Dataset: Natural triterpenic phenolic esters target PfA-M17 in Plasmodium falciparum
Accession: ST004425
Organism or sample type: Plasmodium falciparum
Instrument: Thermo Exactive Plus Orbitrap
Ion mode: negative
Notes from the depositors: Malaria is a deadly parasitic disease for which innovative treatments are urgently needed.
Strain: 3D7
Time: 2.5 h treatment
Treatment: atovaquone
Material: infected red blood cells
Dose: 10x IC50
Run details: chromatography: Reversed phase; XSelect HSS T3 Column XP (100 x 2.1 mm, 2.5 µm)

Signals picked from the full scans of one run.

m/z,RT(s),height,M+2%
319.212,970,6.3e6,2
274.166,978,5.9e6,1
286.239,981,6.6e6,1
634.320,983,6.0e6,6
406.281,986,8.1e6,3
359.255,987,7.5e6,2
287.198,991,6.8e6,-
445.699,991,7.0e6,-
359.291,1000,5.8e6,2
300.254,1005,5.3e7,-
286.239,1014,1.4e7,1
300.254,1018,7.7e7,1
264.197,1019,6.0e6,2
317.244,1022,2.6e7,1
289.185,1023,6.8e6,-
429.369,1025,7.7e6,3
499.412,1026,6.6e6,5
288.181,1026,5.9e7,1
270.244,1026,2.8e7,-
284.223,1031,3.9e7,1
272.187,1035,1.1e7,1
353.049,1039,2.3e7,5
441.297,1039,5.4e6,3
261.134,1045,8.5e6,1
254.140,1048,8.7e6,-
275.026,1048,1.2e7,35
270.244,1052,3.2e7,1
274.202,1052,6.5e6,-
288.181,1054,6.7e7,1
300.254,1060,5.4e7,1
353.281,1063,5.4e6,2
272.187,1065,2.8e7,1
471.307,1066,1.1e7,3
439.318,1066,9.9e6,3
272.151,1066,8.8e6,-
340.213,1067,1.6e7,1
507.344,1067,1.2e7,5
453.297,1067,1.1e8,4
499.302,1068,6.1e7,5
455.312,1068,1.7e7,4
272.150,1068,1.3e7,1
298.202,1072,2.1e7,1
284.259,1074,9.3e7,-
300.254,1076,7.0e7,1
292.176,1076,8.2e6,-
511.411,1077,5.9e6,4
284.259,1077,3.9e8,1
346.277,1078,3.8e7,2
569.526,1078,3.5e7,8
345.280,1078,9.7e6,75
541.422,1078,1.3e7,5
316.176,1079,2.6e7,1
317.208,1082,5.6e6,-
428.313,1082,5.4e6,3
300.218,1083,1.4e7,-
356.244,1083,6.2e6,-
513.427,1084,2.6e7,5
358.260,1084,1.2e7,2
471.344,1084,7.1e6,4
288.181,1085,1.0e8,1
340.213,1086,1.6e7,2
455.312,1087,2.9e7,3
469.328,1087,1.3e7,4
450.298,1087,7.8e6,3
507.344,1087,5.9e6,5
272.150,1088,8.6e6,-
258.171,1088,8.2e6,-
453.297,1089,2.3e8,4
258.134,1089,1.2e7,-
264.197,1090,8.2e6,-
467.312,1090,5.8e6,5
284.259,1091,1.8e8,2
346.277,1092,1.2e7,1
270.207,1093,5.5e6,-
296.187,1095,2.2e7,-
302.197,1096,9.9e6,-
274.202,1097,1.2e7,-
495.417,1100,1.1e7,5
270.171,1100,1.7e8,1
300.254,1100,1.2e7,1
367.297,1100,8.3e6,3
298.166,1101,6.3e6,-
301.177,1102,8.6e6,-
282.171,1104,8.1e6,-
453.297,1107,1.5e7,3
298.202,1107,1.3e8,1
597.412,1107,1.2e7,6
525.355,1107,8.4e6,4
268.192,1107,6.5e6,-
258.171,1108,8.9e6,-
286.166,1109,1.6e7,1
268.156,1109,7.1e6,-
298.274,1110,5.7e6,-
343.260,1113,9.1e6,-
256.156,1114,7.4e6,-
356.208,1114,6.3e6,-
342.228,1115,4.7e7,1
509.359,1115,2.0e7,4
282.207,1115,5.5e7,1
284.223,1116,1.6e7,1
424.307,1116,8.3e6,4
280.192,1117,2.8e7,-
372.276,1120,2.6e7,2
329.245,1120,6.8e6,-
342.301,1121,1.4e7,2
272.187,1122,3.1e7,1
300.218,1122,1.1e7,-
254.176,1123,8.0e6,-
312.182,1123,6.6e6,-
473.323,1123,7.3e6,-
306.192,1124,5.7e7,1
487.339,1124,1.5e7,4
481.329,1125,5.6e6,-
543.365,1125,7.1e6,4
296.187,1127,1.1e8,1
399.323,1127,2.4e7,3
338.197,1127,1.5e7,-
278.176,1127,1.1e7,-
343.260,1131,1.0e7,-
300.182,1131,7.2e6,-
298.275,1133,1.2e7,-
425.339,1133,6.3e6,-
370.260,1133,7.1e6,-
352.249,1134,5.7e6,-
300.218,1134,1.1e7,-
442.318,1134,7.2e6,4
397.307,1135,1.1e7,2
360.239,1135,5.8e6,-
316.213,1136,2.4e7,-
458.313,1136,1.2e7,4
342.301,1136,5.7e6,-
376.234,1137,8.1e6,-
410.291,1137,7.3e6,-
385.271,1138,5.7e6,-
328.213,1139,2.1e7,-
315.229,1139,1.5e7,-
284.223,1139,1.3e7,-
326.197,1139,1.3e7,-
302.197,1139,1.2e7,-
268.192,1139,9.2e6,-
282.207,1140,1.2e7,2
359.255,1140,1.1e7,-
341.244,1143,6.1e6,-
485.360,1143,7.9e6,4
310.203,1144,1.1e8,1
553.386,1144,1.4e7,6
621.412,1144,7.3e6,7
372.220,1144,5.6e6,-
312.290,1145,3.0e7,2
383.255,1147,5.4e6,-
354.229,1148,3.9e7,2
353.245,1148,9.7e6,-
300.218,1148,8.2e6,-
280.192,1149,2.2e7,1
326.234,1150,1.5e7,-
266.176,1150,6.6e6,-
316.213,1151,3.7e7,1
376.234,1151,1.1e7,-
340.213,1151,2.0e7,2
359.255,1151,1.7e7,2
284.187,1152,1.9e7,-
295.203,1152,5.9e6,-
416.022,1152,7.0e6,5
254.176,1153,1.7e7,-
330.229,1153,6.5e6,-
314.197,1155,2.0e7,-
369.239,1155,2.1e7,2
346.223,1155,6.8e6,-
312.291,1156,5.7e7,2
374.308,1156,8.3e6,-
286.202,1156,8.1e6,-
593.381,1156,6.8e6,-
453.370,1156,6.3e6,-
296.187,1156,1.9e8,1
343.260,1156,1.4e8,2
645.460,1156,8.0e6,-
358.204,1156,5.8e6,5
319.215,1156,5.6e6,34
348.265,1157,1.4e7,-
268.192,1157,1.9e7,-
353.244,1157,1.5e7,-
342.301,1157,1.1e7,-
579.401,1158,4.5e7,6
328.213,1158,1.8e7,-
595.505,1159,7.5e6,7
636.459,1159,5.7e6,-
310.203,1159,2.7e7,1
318.184,1159,1.9e7,-
320.181,1159,6.6e6,-
424.307,1159,5.5e6,-
342.229,1160,1.5e8,2
282.207,1160,5.2e7,1
525.391,1160,2.5e7,5
593.417,1160,1.1e7,7
565.422,1160,5.4e6,-
370.260,1160,5.5e6,-
595.396,1161,2.2e7,-
539.407,1161,1.3e7,4
509.360,1161,1.2e7,4
597.412,1161,6.6e6,6
